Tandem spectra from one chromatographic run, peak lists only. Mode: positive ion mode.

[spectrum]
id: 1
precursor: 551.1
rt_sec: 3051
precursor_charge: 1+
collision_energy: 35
M/Z	Int.
177.1	126
179.0	438
195.0	370
303.1	10000
327.1	494
345.1	906
365.1	134
369.2	517
383.1	412
401.0	233
411.2	765
429.0	102
497.1	153
514.6	214
515.2	890
532.5	398
533.1	2352

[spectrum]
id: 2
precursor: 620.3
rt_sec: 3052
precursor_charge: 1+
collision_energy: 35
M/Z	Int.
274.0	206
308.1	331
352.3	181
370.2	285
373.2	487
398.3	171
455.4	1323
473.3	1143
491.1	383
502.3	3494
584.3	5210
602.2	10000

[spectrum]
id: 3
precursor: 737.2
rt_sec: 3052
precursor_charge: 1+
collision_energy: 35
M/Z	Int.
206.9	1239
351.1	1205
369.0	10000
574.2	254
575.1	219
615.3	103
700.2	155
701.3	139
718.4	437
719.4	285

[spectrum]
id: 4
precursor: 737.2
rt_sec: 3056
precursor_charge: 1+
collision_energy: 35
M/Z	Int.
207.0	1443
225.0	107
291.0	179
351.0	1310
369.0	10000
575.2	107

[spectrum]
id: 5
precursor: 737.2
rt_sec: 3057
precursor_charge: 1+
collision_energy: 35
M/Z	Int.
207.0	1218
291.0	122
351.0	1081
369.0	10000
370.1	453
575.2	148
701.1	152

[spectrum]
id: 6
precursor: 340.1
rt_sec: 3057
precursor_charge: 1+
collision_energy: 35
M/Z	Int.
144.9	355
148.0	4124
160.0	10000
164.0	891
176.7	1252
192.8	1290
321.2	380
322.2	644
323.0	210

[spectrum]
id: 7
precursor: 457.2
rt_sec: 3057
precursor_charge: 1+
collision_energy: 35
M/Z	Int.
145.2	526
191.0	3298
209.2	412
226.7	722
228.0	364
269.3	373
284.4	399
295.2	743
313.3	352
341.3	490
394.1	602
403.5	388
404.2	488
412.5	1315
414.0	739
421.1	638
422.3	681
429.5	428
439.1	10000
440.0	973
440.9	449
443.2	627

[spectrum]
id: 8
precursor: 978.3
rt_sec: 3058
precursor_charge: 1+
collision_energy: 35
M/Z	Int.
349.1	4263
541.5	1897
567.3	901
585.3	1451
622.8	543
653.2	920
754.3	2377
796.7	811
819.0	2590
873.6	419
879.3	589
913.8	1344
915.5	1462
916.8	1517
938.1	3987
941.0	582
941.8	2173
942.6	989
950.4	900
955.2	5542
959.4	10000
960.5	1765

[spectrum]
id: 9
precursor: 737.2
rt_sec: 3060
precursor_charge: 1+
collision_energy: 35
M/Z	Int.
207.1	1428
291.1	118
351.1	1454
369.0	10000
575.1	147

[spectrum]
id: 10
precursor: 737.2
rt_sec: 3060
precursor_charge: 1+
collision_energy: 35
M/Z	Int.
207.1	1262
291.0	133
351.0	1047
369.0	10000
370.3	123
574.8	159

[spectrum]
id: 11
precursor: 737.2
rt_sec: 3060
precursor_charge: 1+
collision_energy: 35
M/Z	Int.
207.1	1259
208.0	792
273.0	223
290.9	205
316.1	246
334.0	167
351.0	1520
352.1	752
353.2	1138
369.1	8164
370.0	8364
371.1	10000
389.3	253
423.2	331
458.6	186
521.7	129
576.9	393
577.9	188
685.1	128
703.2	845
720.6	637
721.3	266

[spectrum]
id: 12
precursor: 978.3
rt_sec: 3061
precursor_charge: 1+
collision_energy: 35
M/Z	Int.
401.0	2064
487.9	1359
647.6	2378
651.6	2042
677.4	1154
694.5	950
813.2	2065
815.6	1464
816.9	1360
858.0	1665
891.4	2632
914.2	2581
923.6	9380
933.8	3757
942.0	4656
942.9	3848
959.7	10000
960.3	6846

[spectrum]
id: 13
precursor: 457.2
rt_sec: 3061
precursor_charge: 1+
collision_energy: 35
M/Z	Int.
147.1	717
174.0	793
191.1	7202
280.8	546
295.2	568
308.0	463
321.2	487
337.2	630
350.0	1317
384.2	475
386.0	1046
402.6	1383
404.3	527
413.3	959
414.1	475
416.9	740
421.0	4814
422.2	695
430.3	536
438.9	10000
439.6	2017
442.4	1019

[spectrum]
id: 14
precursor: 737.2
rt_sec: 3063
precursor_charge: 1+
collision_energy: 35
M/Z	Int.
207.1	1171
291.0	158
351.1	1135
369.0	10000
370.0	331
574.6	116

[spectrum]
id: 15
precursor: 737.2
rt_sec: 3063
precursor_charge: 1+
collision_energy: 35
M/Z	Int.
207.1	1470
208.0	858
209.0	531
234.0	178
246.9	291
248.2	269
261.0	142
334.3	213
350.5	198
351.1	1092
352.1	1133
353.2	728
369.1	10000
370.1	8867
371.1	7964
511.6	290
576.0	152
577.1	253
585.4	168
690.8	271
720.6	145
721.5	918

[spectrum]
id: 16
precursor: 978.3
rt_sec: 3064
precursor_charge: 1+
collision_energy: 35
M/Z	Int.
367.3	2542
568.8	1851
591.1	1039
595.7	4121
626.7	4741
628.4	1915
656.2	1913
663.8	3477
675.9	1414
684.4	1775
798.7	6802
815.6	3406
832.4	3970
942.6	1411
945.6	3711
949.7	9023
960.3	10000
961.0	3691

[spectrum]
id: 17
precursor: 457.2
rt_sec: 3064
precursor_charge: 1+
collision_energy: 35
M/Z	Int.
149.0	1472
191.1	10000
257.1	501
258.9	677
278.9	731
289.4	1083
299.6	710
317.2	774
327.5	502
353.5	922
355.5	501
365.6	441
381.1	1178
395.2	1049
409.3	513
413.2	1256
414.7	1357
421.1	5562
438.9	8843
439.6	2124
440.6	441
448.1	836

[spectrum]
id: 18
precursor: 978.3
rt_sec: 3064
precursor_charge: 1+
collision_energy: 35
M/Z	Int.
358.1	2625
446.0	1855
561.4	856
585.5	1285
636.5	2479
669.7	2778
672.7	1055
681.4	3350
753.4	2087
760.9	1837
801.2	3538
878.4	1235
883.0	2935
889.5	7485
894.7	3672
916.4	10000
918.0	1175
935.1	1534
935.7	3406
943.8	1422
960.3	4783
961.5	946

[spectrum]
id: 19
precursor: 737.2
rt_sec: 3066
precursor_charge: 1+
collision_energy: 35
M/Z	Int.
206.9	2081
208.0	1377
209.0	512
261.2	161
304.3	144
309.5	155
332.9	190
351.1	1821
352.1	485
353.1	839
369.1	10000
370.1	9741
371.1	7383
404.0	159
421.7	182
540.9	239
567.2	154
568.9	187
576.1	172
576.8	205
695.6	208
700.5	226

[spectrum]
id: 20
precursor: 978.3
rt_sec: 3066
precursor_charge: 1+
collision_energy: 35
M/Z	Int.
309.3	2727
551.6	1044
573.6	2703
600.2	2046
687.2	6138
701.2	2108
719.4	2324
721.4	1886
737.6	1171
762.4	1464
812.3	1195
817.1	3638
825.1	2106
846.9	1450
857.5	2103
897.2	2198
907.2	1353
913.7	10000
934.5	2966
946.9	1431
960.6	7842
961.4	4260

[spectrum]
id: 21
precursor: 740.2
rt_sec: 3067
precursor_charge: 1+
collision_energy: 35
M/Z	Int.
207.1	1641
208.1	907
209.0	563
327.1	378
354.1	418
369.0	4072
370.1	10000
371.2	7788
372.2	4192
435.6	372
481.3	534
514.6	349
532.1	311
637.0	534
658.8	382
686.6	544
695.2	342
696.6	609
704.5	2097
712.6	494
721.4	684
722.5	1852

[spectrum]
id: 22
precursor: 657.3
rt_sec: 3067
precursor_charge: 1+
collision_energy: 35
M/Z	Int.
203.2	892
204.2	2671
218.4	213
219.1	1398
220.1	1741
275.1	6265
291.2	4104
292.1	124
308.2	115
375.3	280
391.2	246
421.4	437
437.2	1204
438.3	286
454.3	414
477.3	504
493.4	5884
495.4	6367
511.4	10000
638.4	113
639.4	1158
640.4	2333

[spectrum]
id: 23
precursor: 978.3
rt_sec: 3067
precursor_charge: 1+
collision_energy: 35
M/Z	Int.
330.3	1462
533.5	2133
534.2	1851
644.2	4841
660.2	4224
730.9	2389
817.2	2656
818.2	10000
827.3	1531
850.6	3245
864.6	1814
887.2	2324
900.4	2251
904.4	4668
906.4	5386
907.3	1689
915.5	2300
917.5	2708
927.2	1595
961.6	2712
962.2	6191
964.5	2800

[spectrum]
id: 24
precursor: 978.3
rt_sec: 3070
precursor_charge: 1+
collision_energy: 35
M/Z	Int.
355.4	798
361.4	864
490.5	538
523.1	798
527.4	2482
585.2	1448
600.7	2808
679.8	1423
683.2	1445
799.5	955
805.2	5205
817.2	601
863.0	6323
913.8	930
919.7	3201
931.9	7988
940.1	10000
946.6	2227
959.9	670
960.5	4304
962.4	603

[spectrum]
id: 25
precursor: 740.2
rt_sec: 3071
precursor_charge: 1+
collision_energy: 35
M/Z	Int.
207.2	2030
208.0	1847
291.9	366
351.1	715
352.0	1737
353.1	862
354.0	1147
369.0	5303
370.1	10000
371.0	8350
372.1	4807
577.4	490
578.5	1273
584.9	868
659.7	554
676.5	388
686.4	922
704.2	834
721.3	1704
722.0	451
722.6	447
725.5	487

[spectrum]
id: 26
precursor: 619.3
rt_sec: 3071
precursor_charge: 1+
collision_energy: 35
M/Z	Int.
287.2	215
452.3	2837
460.2	269
496.0	282
557.0	178
575.2	10000
583.2	130
601.2	7427

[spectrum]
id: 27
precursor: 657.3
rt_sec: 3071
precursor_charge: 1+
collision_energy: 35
M/Z	Int.
203.1	840
204.1	2595
219.1	924
220.1	1406
275.2	4963
291.2	4004
421.3	403
437.3	1192
438.3	217
454.2	548
477.5	396
493.3	4678
494.7	656
495.4	5176
511.3	10000
521.1	250
613.1	132
628.3	125
629.1	104
638.6	288
639.4	1169
640.4	1876

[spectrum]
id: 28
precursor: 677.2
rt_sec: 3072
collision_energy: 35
M/Z	Int.
207.1	2654
309.0	6108
351.1	1101
369.1	10000
431.2	899
495.6	800
496.2	662
513.6	659
515.0	1277
529.3	675
531.0	695
542.3	829
559.4	1287
577.4	1129
586.8	1030
613.1	1025
618.2	658
630.0	939
640.5	1021
658.1	761
659.0	710
659.7	681

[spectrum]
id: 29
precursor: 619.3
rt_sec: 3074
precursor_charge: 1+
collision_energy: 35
M/Z	Int.
287.1	226
452.3	2793
460.2	283
478.1	113
496.1	333
557.1	147
575.2	10000
601.2	8130

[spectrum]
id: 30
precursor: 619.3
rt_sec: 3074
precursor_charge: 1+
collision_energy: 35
M/Z	Int.
452.2	478
453.3	1855
460.8	139
461.5	117
497.3	121
576.1	10000
601.6	1488
602.2	6450

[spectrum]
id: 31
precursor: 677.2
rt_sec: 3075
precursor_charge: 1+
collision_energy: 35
M/Z	Int.
207.0	5303
247.2	180
283.2	183
309.0	6880
351.1	949
369.1	10000
431.1	537
452.3	182
500.9	182
505.8	395
547.4	527
556.1	196
559.7	374
577.7	179
582.4	173
588.7	205
631.3	182
633.6	332
645.5	386
649.8	447
654.5	328
658.3	481

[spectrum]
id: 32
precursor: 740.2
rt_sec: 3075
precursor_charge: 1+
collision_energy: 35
M/Z	Int.
207.1	1256
207.9	1664
208.9	558
249.0	521
274.1	481
351.0	751
352.0	1228
353.1	1400
354.0	1157
369.0	7939
370.1	10000
371.1	9697
372.1	4775
576.5	545
577.4	1356
578.6	766
683.0	1144
686.6	1133
703.5	450
704.6	704
721.5	2910
722.4	1826

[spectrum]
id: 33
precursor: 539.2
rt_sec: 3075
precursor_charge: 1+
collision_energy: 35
M/Z	Int.
168.8	461
179.1	523
187.0	811
196.1	481
211.1	3804
329.2	783
365.4	1074
377.3	902
423.2	1193
441.0	3645
458.4	4277
459.1	10000
464.6	1261
478.4	706
480.5	577
494.1	1340
495.4	4758
502.3	2177
512.7	1215
521.1	3567
522.2	1498
529.9	947

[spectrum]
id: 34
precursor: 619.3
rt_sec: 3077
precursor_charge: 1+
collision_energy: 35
M/Z	Int.
287.1	220
452.2	2537
460.3	295
496.1	319
557.0	167
575.2	10000
601.2	7974

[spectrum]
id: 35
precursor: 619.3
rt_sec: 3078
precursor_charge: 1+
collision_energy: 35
M/Z	Int.
452.2	856
453.3	2015
460.3	113
461.2	215
496.3	108
497.2	189
557.7	147
575.4	1489
576.2	10000
602.1	9707

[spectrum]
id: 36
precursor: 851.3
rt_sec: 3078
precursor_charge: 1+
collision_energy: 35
M/Z	Int.
671.3	688
689.3	10000

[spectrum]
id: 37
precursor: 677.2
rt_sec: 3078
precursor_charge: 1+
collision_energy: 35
M/Z	Int.
206.9	3584
210.9	164
291.0	629
309.1	5356
339.2	130
351.0	889
369.0	10000
431.4	127
515.0	169
577.3	182
578.7	153
587.3	116
595.0	191
618.9	111
622.3	167
632.8	232
644.2	168
658.2	494
659.3	885

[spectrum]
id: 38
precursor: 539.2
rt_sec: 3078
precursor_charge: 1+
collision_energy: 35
M/Z	Int.
184.2	824
192.9	634
211.1	3738
230.4	334
269.3	544
400.1	293
410.4	293
422.9	1094
441.2	1571
458.9	10000
473.2	508
476.4	434
477.6	375
491.0	300
493.1	470
495.1	505
496.3	322
503.4	330
507.1	540
521.3	7090
524.3	303
525.2	327

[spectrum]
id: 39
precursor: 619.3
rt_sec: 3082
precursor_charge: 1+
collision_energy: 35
M/Z	Int.
452.2	778
453.2	1626
461.3	102
497.0	200
558.1	107
576.1	10000
602.2	8169

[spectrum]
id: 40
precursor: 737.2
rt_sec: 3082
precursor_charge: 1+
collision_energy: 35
M/Z	Int.
207.1	1589
263.1	120
351.0	1453
369.0	10000

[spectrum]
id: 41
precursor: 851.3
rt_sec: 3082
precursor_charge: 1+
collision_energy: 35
M/Z	Int.
671.4	746
689.3	10000

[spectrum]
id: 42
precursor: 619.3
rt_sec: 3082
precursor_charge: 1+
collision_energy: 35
M/Z	Int.
452.4	374
453.3	965
454.3	1831
462.3	185
497.2	186
559.1	149
575.2	602
576.3	912
577.2	10000
589.0	130
601.3	362
603.3	9639

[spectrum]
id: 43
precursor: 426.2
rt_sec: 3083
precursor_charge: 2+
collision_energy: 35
M/Z	Int.
145.0	347
162.9	4644
345.1	384
527.3	134
689.3	10000

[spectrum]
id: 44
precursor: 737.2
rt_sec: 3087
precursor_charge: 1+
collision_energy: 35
M/Z	Int.
207.0	1353
291.1	118
333.0	155
351.1	1418
369.0	10000
574.7	176
718.3	137

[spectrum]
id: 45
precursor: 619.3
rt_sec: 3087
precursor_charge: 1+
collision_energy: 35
M/Z	Int.
287.7	119
452.2	347
453.4	853
454.4	1279
462.3	156
480.4	117
498.1	164
575.2	735
576.5	1250
577.3	10000
601.1	298
603.3	8916

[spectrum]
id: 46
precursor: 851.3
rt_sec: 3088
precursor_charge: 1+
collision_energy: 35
M/Z	Int.
671.4	668
689.3	10000

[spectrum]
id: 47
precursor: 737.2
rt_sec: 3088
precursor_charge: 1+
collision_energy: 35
M/Z	Int.
207.0	1138
291.1	173
351.1	1220
369.0	10000
370.0	1041
574.9	179
719.4	192

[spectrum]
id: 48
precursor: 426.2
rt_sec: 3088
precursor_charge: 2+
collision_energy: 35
M/Z	Int.
144.9	363
163.0	4194
345.1	468
408.0	196
527.3	148
689.3	10000

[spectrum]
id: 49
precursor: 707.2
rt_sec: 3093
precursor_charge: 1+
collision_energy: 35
M/Z	Int.
207.0	3291
291.1	122
321.1	579
339.0	5386
351.1	1329
369.1	10000
544.8	211
671.2	103
688.7	126

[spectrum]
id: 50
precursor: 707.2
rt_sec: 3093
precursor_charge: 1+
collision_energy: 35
M/Z	Int.
207.1	3181
208.0	155
321.1	714
339.0	7954
340.1	603
351.1	1150
369.0	10000
370.1	290
544.9	195
577.4	104
671.1	129
689.6	288

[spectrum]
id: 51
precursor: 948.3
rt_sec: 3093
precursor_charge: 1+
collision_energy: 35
M/Z	Int.
385.3	2074
414.8	5566
512.4	3174
558.2	2017
602.2	1954
621.0	2429
624.6	4460
777.6	3997
786.3	6172
800.5	6274
817.8	4604
849.6	4644
850.4	3740
866.7	3499
893.4	8135
903.2	7822
904.7	1960
910.4	6924
912.2	7314
912.8	2133
929.6	8315
930.5	10000

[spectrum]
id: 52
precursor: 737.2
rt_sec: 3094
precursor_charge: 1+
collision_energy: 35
M/Z	Int.
207.0	1976
225.0	102
235.2	153
263.0	127
351.1	1643
369.1	10000
565.2	111
574.7	365
575.7	116
621.1	174
657.2	109
700.8	216
718.2	777
719.1	353

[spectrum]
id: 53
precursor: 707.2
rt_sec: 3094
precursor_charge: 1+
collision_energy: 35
M/Z	Int.
207.2	4143
208.2	673
321.0	715
339.1	4050
340.2	4934
341.2	2642
351.1	614
353.1	414
369.2	10000
370.2	7915
371.1	1869
382.3	448
437.2	434
547.4	574
567.3	429
570.6	586
578.6	500
586.7	505
594.1	585
690.5	1656
691.4	2186
696.8	662

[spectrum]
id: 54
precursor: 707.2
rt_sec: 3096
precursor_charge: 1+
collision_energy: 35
M/Z	Int.
207.0	3159
261.1	117
291.0	139
321.1	756
333.0	108
339.0	5786
351.1	1379
369.0	10000
545.0	222
688.9	105

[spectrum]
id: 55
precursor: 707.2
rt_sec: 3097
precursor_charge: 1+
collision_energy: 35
M/Z	Int.
207.0	2788
208.1	130
291.1	116
321.1	578
333.0	165
339.0	6567
340.2	158
351.1	900
369.0	10000
370.1	415
544.5	111
545.3	130
671.2	149
689.1	160

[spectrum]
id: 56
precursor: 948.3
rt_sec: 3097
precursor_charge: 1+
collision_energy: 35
M/Z	Int.
399.3	1866
512.4	10000
534.3	2898
676.4	1542
681.5	7231
704.2	1261
791.9	1095
793.6	611
816.9	6465
911.3	3159
912.3	1168
919.4	1434
930.5	6650

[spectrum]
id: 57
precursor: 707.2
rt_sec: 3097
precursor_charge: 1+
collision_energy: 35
M/Z	Int.
207.1	3411
208.1	1584
208.9	465
218.0	364
226.0	306
321.1	936
322.1	859
323.2	499
339.1	6226
340.1	5864
341.1	4937
351.2	912
352.1	468
353.2	1438
369.1	7549
370.0	10000
371.0	7095
384.7	306
487.3	476
691.4	1613
693.4	390
694.0	296

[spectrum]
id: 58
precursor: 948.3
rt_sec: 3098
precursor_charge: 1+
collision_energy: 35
M/Z	Int.
327.2	3364
409.4	4993
439.5	5376
511.8	6821
512.4	4141
530.4	3010
590.1	4167
645.5	4915
647.4	5249
663.4	4026
727.4	3958
737.6	4424
765.7	4172
768.5	4009
777.9	4651
786.4	5259
806.0	3467
817.4	5137
891.6	10000
913.8	5605
930.6	8936
931.2	7339

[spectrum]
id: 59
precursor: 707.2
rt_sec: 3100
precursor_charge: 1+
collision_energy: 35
M/Z	Int.
207.1	3020
291.0	168
321.1	710
339.0	5229
351.0	1364
369.1	10000
545.1	257

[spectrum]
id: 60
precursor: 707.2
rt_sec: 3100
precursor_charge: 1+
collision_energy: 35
M/Z	Int.
207.0	2427
291.0	116
303.0	109
321.1	702
339.0	6196
351.0	922
369.0	10000
544.9	258
671.0	127

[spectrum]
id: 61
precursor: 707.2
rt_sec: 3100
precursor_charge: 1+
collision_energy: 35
M/Z	Int.
207.0	2430
208.1	1797
209.2	1219
245.1	437
321.0	371
322.2	708
339.1	3115
340.2	4534
341.1	4924
351.2	296
352.2	754
353.2	629
369.0	4812
370.1	8916
371.1	10000
483.3	323
545.6	410
547.2	1093
550.0	386
588.0	446
645.5	282
697.3	679

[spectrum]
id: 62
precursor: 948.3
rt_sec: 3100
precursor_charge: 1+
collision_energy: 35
M/Z	Int.
301.9	4338
304.4	2505
459.5	2878
512.2	8462
640.6	10000
644.6	3469
687.6	2399
710.6	2252
768.3	2883
783.2	2168
786.8	2257
801.2	2102
849.7	3726
850.5	9136
883.3	5371
885.5	2297
886.6	7109
904.6	2198
912.4	3657
917.5	3560
929.6	3496
930.4	6904

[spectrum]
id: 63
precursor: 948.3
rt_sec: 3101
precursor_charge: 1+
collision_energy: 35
M/Z	Int.
362.0	2207
428.7	2084
437.4	1183
485.4	3105
512.6	10000
595.0	2334
642.2	4377
662.6	7368
683.1	1880
708.0	2206
722.7	1312
769.0	1569
786.8	2280
815.6	1744
817.4	7827
831.6	6274
843.8	1702
861.1	1327
912.2	1952
918.7	3740
930.4	2847
931.6	6514

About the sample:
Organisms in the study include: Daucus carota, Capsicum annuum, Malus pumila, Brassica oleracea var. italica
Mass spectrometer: LTQ-FT (Thermo Fisher Scientific)
This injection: organism: Brassica oleracea var. italica; tissue: stalk and floret; isolate: KDRI2022_SE62_KP002
Project: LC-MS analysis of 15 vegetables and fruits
